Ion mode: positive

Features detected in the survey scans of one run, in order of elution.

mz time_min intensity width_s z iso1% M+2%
154.997 4.50 1.3e1 6 - - -
801.232 4.51 4.6e1 3 - - -
771.227 4.51 3.3e1 4 - - -
593.165 4.51 2.2e1 4 1 45 -
479.209 4.51 1.8e1 4 - - -
158.009 4.52 2.5e1 8 - - -
112.017 4.52 1.7e1 5 - - -
112.958 4.52 1.3e1 4 - - -
235.190 4.53 1.0e1 5 - - -
115.966 4.56 1.5e1 4 - - -
609.192 4.58 3.0e1 3 - - -
275.088 4.58 9.8e0 4 - - -
100.508 4.58 1.2e1 6 - - -
611.172 4.59 2.0e1 8 - - -
139.989 4.60 1.2e1 4 - - -
159.971 4.61 1.7e1 5 - - -
114.980 4.61 1.2e1 4 - - -
595.169 4.62 5.0e1 4 - - -
347.179 4.63 3.1e1 3 - - -
102.015 4.63 1.1e1 4 - - -
767.174 4.63 1.1e1 3 - - -
111.988 4.64 2.0e1 6 - - -
358.149 4.65 4.2e1 3 - - -
578.204 4.65 4.0e1 3 - - -
521.208 4.65 2.5e1 3 - - -
669.171 4.65 2.5e1 3 - - -
285.140 4.65 2.1e1 2 - - -
137.065 4.65 2.1e1 5 - - -
538.234 4.66 5.1e1 3 - - -
182.982 4.68 1.4e1 7 - - -
313.146 4.69 1.4e1 4 - - -
156.972 4.69 1.1e1 8 - - -
172.002 4.69 1.5e1 4 - - -
139.990 4.71 1.0e1 4 - - -
130.015 4.72 1.2e1 11 - - -
128.953 4.74 4.6e1 8 - - -
655.199 4.74 3.8e1 4 1 34 -
831.241 4.75 2.8e1 4 - - -
481.123 4.75 1.2e1 4 - - -
480.135 4.76 2.1e1 2 - - -
